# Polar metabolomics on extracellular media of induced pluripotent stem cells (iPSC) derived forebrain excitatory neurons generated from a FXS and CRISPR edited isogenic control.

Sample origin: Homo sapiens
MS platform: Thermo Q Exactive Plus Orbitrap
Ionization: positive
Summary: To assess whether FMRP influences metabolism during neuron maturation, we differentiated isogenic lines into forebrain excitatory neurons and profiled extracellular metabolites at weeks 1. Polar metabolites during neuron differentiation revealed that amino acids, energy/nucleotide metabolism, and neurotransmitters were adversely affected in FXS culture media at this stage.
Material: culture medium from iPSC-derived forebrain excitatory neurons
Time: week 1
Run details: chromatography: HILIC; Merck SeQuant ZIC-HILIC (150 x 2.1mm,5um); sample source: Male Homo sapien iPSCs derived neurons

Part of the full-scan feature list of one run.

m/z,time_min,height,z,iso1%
252.025,4.27,4.9e4,-,-
267.173,4.27,4.6e4,-,-
101.116,4.27,3.6e4,-,-
175.144,4.27,3.4e4,-,-
156.991,4.29,1.2e5,-,-
183.088,4.29,6.2e4,-,-
158.986,4.29,5.4e4,-,-
164.071,4.29,2.9e4,-,-
102.092,4.34,1.7e5,-,-
158.081,4.34,9.7e4,-,-
135.067,4.34,8.1e4,-,-
234.185,4.34,7.0e4,-,-
205.108,4.34,6.8e4,-,-
106.053,4.34,6.2e4,-,-
144.077,4.34,4.1e4,-,-
203.183,4.34,3.8e4,-,-
132.089,4.34,3.6e4,-,-
140.038,4.34,3.0e4,-,-
244.098,4.37,2.0e5,-,-
155.081,4.37,1.1e5,-,-
455.185,4.37,4.9e4,-,-
85.040,4.37,4.9e4,-,-
105.066,4.37,4.5e4,-,-
172.170,4.37,3.8e4,-,-
162.929,4.37,3.1e4,-,-
141.085,4.37,3.0e4,-,-
106.065,4.37,2.9e4,-,-
222.085,4.39,2.9e5,-,-
112.051,4.39,1.4e5,-,-
102.055,4.39,5.6e4,-,-
266.080,4.39,5.3e4,-,-
142.061,4.39,4.6e4,-,-
189.123,4.39,4.2e4,-,-
192.077,4.39,4.1e4,-,-
212.087,4.39,4.1e4,-,-
159.076,4.39,3.3e4,-,-
124.112,4.39,2.9e4,-,-
145.134,4.41,2.4e5,-,-
183.076,4.41,2.0e5,-,-
154.086,4.41,1.5e5,-,-
200.102,4.41,1.1e5,-,-
258.134,4.41,6.8e4,-,-
174.077,4.41,4.9e4,-,-
179.118,4.44,8.5e4,-,-
200.084,4.44,5.2e4,-,-
150.091,4.44,3.5e4,-,-
112.059,4.46,3.9e4,-,-
225.123,4.46,3.6e4,-,-
424.108,4.46,3.6e4,-,-
194.067,4.49,1.3e5,-,-
115.123,4.49,1.2e5,-,-
132.066,4.49,1.2e5,-,-
141.077,4.49,6.0e4,-,-
158.040,4.49,4.8e4,-,-
141.983,4.49,2.7e4,-,-
140.082,4.51,4.3e5,-,-
143.154,4.51,2.6e5,-,-
152.082,4.51,2.1e5,-,-
277.199,4.51,1.9e5,-,-
175.098,4.51,1.4e5,-,-
141.066,4.51,1.4e5,-,-
209.103,4.51,1.0e5,-,-
118.082,4.51,9.6e4,-,-
227.103,4.51,4.4e4,-,-
187.144,4.51,4.2e4,-,-
221.115,4.51,3.8e4,-,-
232.169,4.51,3.4e4,-,-
144.048,4.51,2.8e4,-,-
184.097,4.54,1.2e5,-,-
215.139,4.54,8.5e4,-,-
264.082,4.54,6.4e4,-,-
164.107,4.54,4.8e4,-,-
188.129,4.54,3.3e4,-,-
100.087,4.54,3.0e4,-,-
125.071,4.56,3.3e5,-,-
101.108,4.56,1.4e5,-,-
281.107,4.56,1.1e5,-,-
102.067,4.56,7.2e4,-,-
221.092,4.56,6.5e4,-,-
141.051,4.56,5.6e4,-,-
182.056,4.56,4.8e4,-,-
217.068,4.56,3.6e4,-,-
160.076,4.56,3.4e4,-,-
235.119,4.56,3.3e4,-,-
151.073,4.56,3.3e4,-,-
122.071,4.58,3.7e5,-,-
139.988,4.58,7.7e4,-,-
169.986,4.58,6.2e4,-,-
128.090,4.58,5.1e4,-,-
136.087,4.61,3.8e5,-,-
153.077,4.61,8.2e4,-,-
220.083,4.61,3.3e4,-,-
97.992,4.63,1.1e5,-,-
134.118,4.63,6.4e4,-,-
182.118,4.63,4.7e4,-,-
125.038,4.63,4.7e4,-,-
264.109,4.63,4.2e4,-,-
83.086,4.63,3.9e4,-,-
208.170,4.63,3.6e4,-,-
230.139,4.63,3.2e4,-,-
